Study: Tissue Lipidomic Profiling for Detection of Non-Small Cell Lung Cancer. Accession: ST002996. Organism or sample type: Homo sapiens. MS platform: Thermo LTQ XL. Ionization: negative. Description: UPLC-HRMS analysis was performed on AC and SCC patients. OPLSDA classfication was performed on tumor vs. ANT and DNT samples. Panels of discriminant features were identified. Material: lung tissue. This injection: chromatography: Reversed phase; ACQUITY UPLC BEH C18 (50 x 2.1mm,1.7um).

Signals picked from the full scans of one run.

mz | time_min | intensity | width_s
452.3737 | 1.57 | 2.7e5 | 9
548.2958 | 1.57 | 2.6e5 | 11
423.2933 | 1.57 | 2.6e5 | 11
409.2750 | 1.57 | 2.5e5 | 17
507.2719 | 1.57 | 2.4e5 | 17
375.2296 | 1.57 | 2.3e5 | 13
553.4096 | 1.57 | 2.2e5 | 11
399.3257 | 1.57 | 2.2e5 | 10
609.4725 | 1.57 | 2.2e5 | 11
297.1524 | 1.57 | 2.2e5 | 11
431.3159 | 1.57 | 2.1e5 | 13
312.2536 | 1.57 | 2.1e5 | 14
120.0777 | 1.57 | 2.1e5 | 8
163.0235 | 1.57 | 2.0e5 | 20
534.3188 | 1.57 | 2.0e5 | 13
311.2011 | 1.57 | 1.9e5 | 15
810.4902 | 1.57 | 1.8e5 | 8
135.9694 | 1.57 | 1.7e5 | 29
494.3251 | 1.57 | 1.7e5 | 13
312.1713 | 1.57 | 1.7e5 | 11
119.0235 | 1.57 | 1.6e5 | 31
301.2163 | 1.57 | 1.6e5 | 18
159.0297 | 1.57 | 1.4e5 | 22
183.0298 | 1.57 | 1.4e5 | 46
321.2192 | 1.57 | 1.4e5 | 19
844.4961 | 1.57 | 1.4e5 | 20
618.3761 | 1.57 | 1.4e5 | 8
173.0078 | 1.57 | 1.3e5 | 27
495.3677 | 1.57 | 1.2e5 | 13
816.4656 | 1.57 | 1.2e5 | 20
129.0541 | 1.57 | 1.1e5 | 62
526.1061 | 1.57 | 1.1e5 | 19
117.0177 | 1.57 | 1.1e5 | 20
252.0724 | 1.57 | 1.0e5 | 24
610.3503 | 1.57 | 9.2e4 | 17
395.3156 | 1.61 | 5.0e5 | 13
129.0177 | 1.61 | 4.7e5 | 21
578.3454 | 1.61 | 4.5e5 | 9
547.4355 | 1.61 | 4.3e5 | 13
589.4462 | 1.61 | 4.0e5 | 13
399.2673 | 1.61 | 3.9e5 | 8
236.1044 | 1.61 | 3.9e5 | 19
427.2860 | 1.61 | 3.7e5 | 15
493.3892 | 1.61 | 3.4e5 | 16
470.2796 | 1.61 | 2.9e5 | 12
396.3475 | 1.61 | 2.5e5 | 9
533.3833 | 1.61 | 2.5e5 | 13
626.3818 | 1.61 | 2.3e5 | 11
302.0509 | 1.61 | 2.1e5 | 25
195.0400 | 1.61 | 2.0e5 | 251
628.3604 | 1.61 | 2.0e5 | 11
842.4788 | 1.61 | 1.9e5 | 16
604.3607 | 1.61 | 1.8e5 | 16
441.3578 | 1.61 | 1.8e5 | 20
455.3370 | 1.61 | 1.6e5 | 13
176.0551 | 1.61 | 1.4e5 | 16
515.3732 | 1.61 | 1.4e5 | 12
826.4871 | 1.61 | 1.3e5 | 17
148.0137 | 1.61 | 1.2e5 | 23
122.0344 | 1.61 | 1.2e5 | 12
784.4762 | 1.61 | 1.2e5 | 18
134.0344 | 1.61 | 1.1e5 | 19
614.3814 | 1.61 | 1.1e5 | 8
296.0071 | 1.61 | 1.1e5 | 68
300.0481 | 1.61 | 1.0e5 | 14
563.4310 | 1.61 | 9.7e4 | 20
144.0188 | 1.61 | 9.6e4 | 23
171.0050 | 1.61 | 9.4e4 | 22
116.0337 | 1.61 | 9.1e4 | 62
178.8574 | 1.61 | 8.8e4 | 27
343.2848 | 1.61 | 8.8e4 | 11
148.9978 | 1.64 | 4.4e5 | 131
449.2688 | 1.64 | 4.3e5 | 10
368.2617 | 1.64 | 3.6e5 | 7
607.4561 | 1.64 | 1.9e5 | 16
479.3727 | 1.64 | 1.9e5 | 17
409.3317 | 1.64 | 1.8e5 | 11
521.4202 | 1.64 | 1.8e5 | 12
255.2322 | 1.64 | 1.3e5 | 13
201.0042 | 1.64 | 1.1e5 | 58
808.4757 | 1.64 | 1.1e5 | 11
158.9771 | 1.64 | 1.0e5 | 11
480.3756 | 1.64 | 9.9e4 | 9
606.3760 | 1.64 | 9.8e4 | 10
257.1749 | 1.64 | 9.5e4 | 15
131.0333 | 1.64 | 7.9e4 | 40
402.3004 | 1.67 | 3.9e5 | 7
565.4462 | 1.67 | 2.9e5 | 9
116.9269 | 1.67 | 2.4e5 | 18
471.3470 | 1.67 | 2.2e5 | 15
391.2977 | 1.67 | 2.1e5 | 9
800.4717 | 1.67 | 1.6e5 | 20
100.9319 | 1.67 | 1.4e5 | 33
217.0473 | 1.67 | 1.3e5 | 16
144.0439 | 1.67 | 1.1e5 | 35
426.2675 | 1.67 | 9.9e4 | 9
620.3573 | 1.69 | 2.3e5 | 15
384.3104 | 1.69 | 1.9e5 | 7
489.3029 | 1.69 | 1.8e5 | 7
164.0087 | 1.69 | 1.6e5 | 89
802.4868 | 1.69 | 1.6e5 | 17
325.2741 | 1.69 | 1.3e5 | 14
171.0649 | 1.69 | 1.3e5 | 30
803.5067 | 1.69 | 1.2e5 | 14
532.3399 | 1.69 | 1.1e5 | 7
322.1653 | 1.69 | 7.0e4 | 48
259.0817 | 1.69 | 6.2e4 | 14
162.9810 | 1.69 | 5.6e4 | 32
386.2726 | 1.72 | 2.8e5 | 14
620.4286 | 1.72 | 2.1e5 | 6
380.3161 | 1.72 | 1.8e5 | 8
395.2430 | 1.72 | 1.2e5 | 18
738.7882 | 1.72 | 1.0e5 | 15
730.4653 | 1.75 | 3.4e5 | 8
340.2849 | 1.75 | 1.8e5 | 25
627.3489 | 1.75 | 8.8e4 | 14
204.9991 | 1.75 | 6.2e4 | 14
134.8931 | 1.78 | 4.2e5 | 7
444.3145 | 1.78 | 3.7e5 | 11
552.3301 | 1.78 | 1.6e5 | 14
305.2480 | 1.78 | 1.6e5 | 9
136.8901 | 1.78 | 1.4e5 | 17
715.3326 | 1.78 | 1.3e5 | 11
428.3158 | 1.78 | 1.0e5 | 7
756.4808 | 1.78 | 9.0e4 | 10
405.2776 | 1.78 | 8.4e4 | 7
113.0228 | 1.78 | 7.0e4 | 108
562.2901 | 1.78 | 6.8e4 | 8
177.0040 | 1.78 | 6.5e4 | 24
210.8475 | 1.78 | 4.1e4 | 19
554.3815 | 1.80 | 3.7e5 | 13
351.1856 | 1.80 | 1.9e5 | 9
353.1826 | 1.80 | 1.5e5 | 8
705.3035 | 1.80 | 1.2e5 | 7
387.1624 | 1.80 | 1.0e5 | 8
532.3008 | 1.80 | 9.2e4 | 7
231.0307 | 1.80 | 8.2e4 | 15
582.3763 | 1.80 | 6.9e4 | 12
669.3275 | 1.80 | 6.8e4 | 8
189.0069 | 1.80 | 5.6e4 | 22
389.1592 | 1.80 | 5.6e4 | 10
131.0698 | 1.80 | 4.8e4 | 16
215.1278 | 1.80 | 3.9e4 | 10
958.9256 | 1.84 | 3.2e5 | 12
490.3291 | 1.84 | 2.7e5 | 10
225.0117 | 1.84 | 1.4e5 | 55
551.3280 | 1.84 | 1.3e5 | 8
912.9206 | 1.84 | 1.1e5 | 8
426.3137 | 1.84 | 1.0e5 | 10
142.0396 | 1.84 | 6.9e4 | 15
131.0810 | 1.84 | 6.6e4 | 22
163.0135 | 1.84 | 5.5e4 | 17
180.0302 | 1.84 | 5.3e4 | 19
177.0393 | 1.84 | 5.1e4 | 14
149.0229 | 1.84 | 4.6e4 | 14
127.0748 | 1.84 | 4.4e4 | 17
427.2330 | 1.87 | 1.0e5 | 7
108.0187 | 1.87 | 4.0e4 | 13
327.2534 | 1.89 | 1.8e5 | 9
356.2621 | 1.89 | 1.5e5 | 11
577.3435 | 1.89 | 1.5e5 | 9
249.9774 | 1.89 | 1.3e5 | 12
487.3192 | 1.89 | 1.3e5 | 5
235.9251 | 1.89 | 1.2e5 | 14
470.3302 | 1.89 | 9.6e4 | 7
499.3629 | 1.89 | 6.7e4 | 9
238.8907 | 1.89 | 5.5e4 | 20
121.0391 | 1.89 | 5.3e4 | 19
176.8575 | 1.89 | 5.1e4 | 14
172.0502 | 1.89 | 4.6e4 | 10
109.9979 | 1.89 | 4.3e4 | 10
229.9361 | 1.89 | 3.5e4 | 9
558.3635 | 1.91 | 5.6e4 | 10
609.3611 | 1.91 | 4.7e4 | 7
118.0394 | 1.91 | 3.6e4 | 16
123.0184 | 1.95 | 6.6e4 | 15
215.0196 | 1.95 | 6.1e4 | 25
426.0825 | 1.95 | 4.6e4 | 18
224.8023 | 1.95 | 4.6e4 | 16
239.0275 | 1.95 | 4.6e4 | 9
179.8588 | 1.95 | 3.6e4 | 11
122.0312 | 1.95 | 3.3e4 | 11
1110.9130 | 1.98 | 1.0e5 | 10
148.0501 | 1.98 | 3.4e4 | 7
248.9596 | 2.03 | 1.4e5 | 10
157.0140 | 2.03 | 5.4e4 | 23
506.3226 | 2.05 | 1.1e5 | 7
199.0916 | 2.05 | 5.4e4 | 20
801.4897 | 2.05 | 5.0e4 | 7
255.2322 | 2.07 | 4.0e5 | 14
618.4132 | 2.07 | 1.9e5 | 8
355.1575 | 2.07 | 1.8e5 | 7
786.4918 | 2.07 | 1.8e5 | 10
354.3006 | 2.07 | 1.2e5 | 8
431.1116 | 2.07 | 1.1e5 | 6
394.3317 | 2.07 | 1.1e5 | 10
341.3054 | 2.07 | 1.0e5 | 9
433.1121 | 2.07 | 9.9e4 | 6
430.1127 | 2.07 | 8.6e4 | 10
609.4723 | 2.07 | 8.3e4 | 17
